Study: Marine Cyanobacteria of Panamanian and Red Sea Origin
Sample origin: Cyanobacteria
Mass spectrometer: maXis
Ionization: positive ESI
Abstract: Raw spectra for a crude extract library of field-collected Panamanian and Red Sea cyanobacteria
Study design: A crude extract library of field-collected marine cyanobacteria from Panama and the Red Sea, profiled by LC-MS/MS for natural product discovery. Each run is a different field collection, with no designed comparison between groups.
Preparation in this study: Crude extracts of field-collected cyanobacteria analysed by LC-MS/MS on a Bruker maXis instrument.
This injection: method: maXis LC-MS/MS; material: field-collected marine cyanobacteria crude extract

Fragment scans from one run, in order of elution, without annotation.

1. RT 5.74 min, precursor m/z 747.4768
mz, Abund
254.1139, 2
286.1477, 2
313.2752, 2
382.1982, 2
382.7340, 3
384.2659, 2
385.2292, 2
385.2614, 2
395.2026, 2
456.3206, 7
457.3311, 1
484.3024, 2
487.6771, 2
498.3080, 3
609.7167, 2
747.4785, 100

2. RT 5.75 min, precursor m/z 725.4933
mz, Abund
160.9409, 6
179.1230, 5
179.8448, 5
190.0851, 4
221.8768, 6
222.1870, 19
223.1833, 6
250.1791, 100
251.1815, 29
264.1715, 17
265.1791, 7
266.1483, 6
266.1794, 4
363.2628, 88
364.2683, 16
462.3395, 6
547.3832, 62
548.3876, 13
556.2930, 6
708.4553, 15
709.4791, 6

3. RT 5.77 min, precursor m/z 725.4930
mz, Abund
179.1172, 10
201.0712, 4
219.0980, 4
222.1853, 18
250.1796, 100
250.2236, 5
251.1831, 15
264.1712, 9
265.1659, 3
363.2640, 42
364.2634, 9
382.2438, 4
547.3832, 32
547.4612, 4
548.3920, 6
549.3824, 4
708.4690, 5
709.4647, 5
717.3769, 4

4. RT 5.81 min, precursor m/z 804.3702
mz, Abund
376.1632, 7
437.2297, 5
480.2000, 7
497.3074, 7
660.8364, 7
712.3726, 7
758.3413, 8
763.4175, 4
804.3734, 100

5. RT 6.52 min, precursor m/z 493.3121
mz, Abund
171.0627, 6
313.2148, 6
353.8431, 7
381.1922, 9
440.2113, 7
493.3131, 100

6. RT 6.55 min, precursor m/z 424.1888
mz, Abund
109.0681, 14
134.0969, 48
145.0409, 20
153.0629, 6
164.0693, 9
169.1023, 7
173.0357, 9
188.0505, 14
209.0127, 100
210.0118, 6
219.0952, 71
313.2075, 6
367.2299, 6
368.2079, 6
373.1451, 9
422.1568, 6
424.1937, 31

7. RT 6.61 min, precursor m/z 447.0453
mz, Abund
87.9473, 6
111.0800, 4
119.0671, 6
134.0974, 25
135.1006, 8
144.0839, 6
155.0909, 5
171.0273, 8
173.0292, 10
173.0522, 5
175.0220, 6
186.0391, 8
188.0520, 100
189.0526, 10
190.0571, 9
219.0948, 36
220.0957, 10
315.1788, 5
413.1050, 6
425.1898, 6
440.2441, 6
447.0466, 16

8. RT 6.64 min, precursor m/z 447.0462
mz, Abund
122.9795, 3
134.0959, 32
135.0983, 9
173.0299, 18
188.0531, 100
189.0556, 17
190.0474, 4
219.0946, 32
220.0987, 4
447.0484, 6

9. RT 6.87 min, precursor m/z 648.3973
mz, Abund
119.8546, 7
201.0795, 7
226.1644, 11
248.1389, 15
248.1616, 24
249.1590, 7
316.1853, 6
326.1613, 7
335.1253, 7
342.2065, 35
343.2137, 9
374.2307, 51
375.2313, 11
485.2673, 6
503.2965, 10
504.2983, 13
517.3063, 15
518.3067, 12
535.3058, 9
536.3286, 9
545.5286, 7
648.3972, 100

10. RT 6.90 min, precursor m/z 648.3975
mz, Abund
141.1103, 6
216.1336, 5
240.0877, 6
248.1620, 12
342.2037, 19
343.2107, 9
358.3918, 7
359.8693, 7
374.2280, 47
375.2282, 11
376.2286, 4
417.7634, 7
503.2758, 13
503.5853, 6
517.3104, 7
518.3085, 5
535.3074, 7
536.3174, 6
543.5656, 7
552.5048, 6
577.7215, 6
648.3975, 100

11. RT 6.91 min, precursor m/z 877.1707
mz, Abund
134.0956, 5
145.0402, 5
158.0650, 3
168.1062, 6
173.0338, 3
355.1482, 14
356.1498, 3
391.1296, 9
393.1139, 7
413.1062, 37
414.1081, 19
415.1023, 21
416.1106, 6
449.0825, 100
450.0860, 31
450.1467, 3
451.0827, 53
451.2335, 4
452.0837, 16
453.0773, 9
454.0814, 5
873.4635, 4

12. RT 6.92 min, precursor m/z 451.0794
mz, Abund
156.0738, 3
188.0532, 8
204.0759, 3
391.1275, 4
413.1035, 11
415.1008, 4
449.0841, 14
449.2873, 100
451.0808, 20

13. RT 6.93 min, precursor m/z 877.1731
mz, Abund
173.0346, 6
241.0791, 3
355.1453, 5
356.1468, 3
363.1098, 3
391.1221, 7
413.1055, 40
414.1118, 6
415.1051, 21
449.0819, 100
450.0837, 23
451.0789, 67
452.0817, 10
453.0780, 17
454.0823, 4

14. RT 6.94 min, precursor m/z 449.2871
mz, Abund
142.0620, 2
156.0742, 2
166.0290, 2
175.0264, 2
186.0872, 2
188.0524, 9
189.0506, 2
199.0941, 2
204.0812, 2
215.0842, 2
219.0969, 2
337.1614, 2
347.9750, 2
356.2411, 2
377.2078, 2
388.8625, 2
391.1186, 2
393.1211, 2
413.1059, 9
414.1051, 3
415.1015, 4
449.2868, 100

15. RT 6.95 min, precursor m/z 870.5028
mz, Abund
100.1131, 6
135.0807, 8
180.0470, 8
182.1194, 5
241.0776, 5
252.1330, 6
257.1869, 12
357.1794, 6
391.1203, 5
392.1267, 4
405.1435, 8
413.1055, 21
414.1031, 7
427.3161, 7
449.0829, 100
450.0881, 6
451.0773, 16
467.3603, 6
484.2745, 5
852.5020, 6
868.4802, 6
870.5004, 15

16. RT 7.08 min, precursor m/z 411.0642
mz, Abund
115.0516, 21
117.0686, 44
122.9752, 34
124.9721, 17
125.0133, 14
140.0543, 27
145.0646, 17
148.9925, 12
150.9874, 28
153.0464, 61
154.0515, 13
155.0421, 29
181.0419, 24
183.0373, 12
189.0248, 16
191.0229, 18
252.9948, 73
253.9971, 13
254.9913, 100
256.9902, 36
409.0638, 69
411.0632, 68

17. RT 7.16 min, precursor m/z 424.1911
mz, Abund
59.0793, 6
124.0081, 4
184.0284, 4
209.0126, 6
217.0630, 3
219.0936, 4
235.1028, 4
252.2245, 5
267.8868, 5
285.2185, 3
367.2246, 10
406.1789, 11
407.1827, 3
407.2353, 3
410.2457, 3
411.3112, 4
421.2316, 3
422.1810, 6
422.2995, 6
424.1922, 100

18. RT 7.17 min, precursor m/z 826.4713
mz, Abund
116.0720, 6
147.1192, 7
199.1578, 7
244.9935, 7
313.2734, 7
314.2831, 6
317.1761, 7
365.1262, 5
406.1804, 13
413.2711, 7
422.1760, 4
424.1901, 100
425.1942, 41
425.2382, 7
426.1937, 11
427.1991, 9
539.2798, 8

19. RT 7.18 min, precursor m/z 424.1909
mz, Abund
128.0731, 6
161.0922, 6
165.0910, 5
173.0386, 10
184.0283, 4
206.9968, 6
209.0105, 12
211.0110, 4
222.1002, 4
223.0928, 4
264.1178, 6
287.2005, 7
363.2157, 7
367.2226, 15
383.2902, 6
406.1793, 7
407.1788, 4
408.2087, 6
424.1928, 100

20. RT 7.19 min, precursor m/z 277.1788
mz, Abund
149.0250, 100
150.0249, 7
159.1155, 5
173.1302, 9
191.1458, 8
235.1707, 7
250.1097, 8
275.2062, 17

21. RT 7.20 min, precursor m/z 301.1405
mz, Abund
158.1874, 10
185.1307, 7
191.1071, 7
212.2365, 7
229.1850, 7
242.2592, 6
281.1090, 8
285.3094, 7
299.1631, 6
299.3028, 17
301.1407, 100

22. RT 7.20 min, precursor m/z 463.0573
mz, Abund
100.1150, 8
134.0965, 30
135.1001, 10
143.0255, 20
144.0336, 10
144.0525, 8
146.9767, 10
179.0007, 39
181.0005, 12
188.0537, 21
206.9983, 23
219.0947, 100
220.0974, 18
242.9729, 29
243.9780, 9
244.9700, 29
245.9758, 11
246.9689, 8
369.3055, 8
461.0544, 16
461.2665, 12
463.0618, 30

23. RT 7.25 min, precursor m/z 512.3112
mz, Abund
156.0333, 41
203.0202, 20
203.0461, 18
209.0277, 26
225.0430, 21
239.2372, 24
240.2402, 15
255.0532, 21
259.0825, 34
266.1494, 18
301.1380, 15
313.2727, 100
314.2831, 55
331.2863, 81
332.2889, 57
333.3022, 16
353.2639, 19
449.0167, 16
469.2219, 16
483.2076, 23
512.3077, 94

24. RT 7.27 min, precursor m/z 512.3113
mz, Abund
147.0356, 27
156.0375, 49
203.0566, 29
226.2441, 29
233.1475, 18
239.2396, 18
313.2748, 51
331.2847, 100
332.2826, 20
510.3495, 18
512.3178, 32

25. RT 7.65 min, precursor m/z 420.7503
mz, Abund
100.1111, 32
116.0689, 13
121.0635, 10
135.0755, 8
137.1328, 9
154.0663, 10
171.0612, 8
182.0633, 20
208.0810, 7
243.1706, 19
244.1714, 6
270.2031, 7
280.1402, 8
331.1457, 10
355.2537, 8
378.2268, 11
379.2212, 7
397.3077, 34
398.3024, 12
411.7701, 7
419.2065, 8
420.7498, 100

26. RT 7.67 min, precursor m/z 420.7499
mz, Abund
100.1117, 25
101.1136, 8
116.0693, 19
121.0674, 10
127.0204, 11
137.1364, 7
150.0904, 10
182.0625, 28
183.0667, 7
243.1675, 29
244.1740, 12
264.1253, 8
270.2107, 9
284.2087, 6
293.1324, 6
331.1483, 21
355.2651, 6
359.1431, 10
378.2236, 8
397.3047, 32
398.3086, 16
420.7499, 100

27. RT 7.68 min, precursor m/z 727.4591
mz, Abund
123.0899, 5
131.0568, 5
252.1409, 5
313.2740, 14
314.2825, 4
375.2480, 6
409.2612, 4
429.2581, 7
445.2476, 4
513.2128, 6
560.3051, 5
629.2788, 5
663.2927, 5
725.5190, 5
727.4586, 100

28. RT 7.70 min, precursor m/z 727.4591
mz, Abund
375.2553, 13
376.2623, 10
397.1943, 6
429.2687, 5
469.4313, 9
485.0482, 6
500.1527, 6
505.2605, 8
723.3469, 6
723.5061, 5
727.4564, 100

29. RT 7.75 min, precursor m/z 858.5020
mz, Abund
121.0617, 18
144.1027, 15
188.1002, 15
191.9796, 14
243.1728, 13
313.2704, 19
333.1410, 25
345.2462, 14
363.1344, 19
412.1708, 17
444.1912, 43
448.1918, 19
466.1747, 21
484.1813, 17
571.2937, 16
593.2723, 80
594.2761, 22
612.3011, 12
708.3388, 100
709.3391, 26
856.4847, 19
858.5029, 25

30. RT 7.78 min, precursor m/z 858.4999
mz, Abund
130.0849, 10
156.0982, 10
182.1160, 17
313.2776, 18
336.2109, 11
412.1658, 12
444.1999, 10
448.1858, 12
475.3329, 9
484.1915, 16
514.2702, 9
537.2481, 13
571.2670, 11
584.4127, 9
593.2713, 100
594.2771, 29
708.3409, 34
709.3522, 30
726.4422, 8
855.5008, 29
856.4852, 14
858.4991, 31
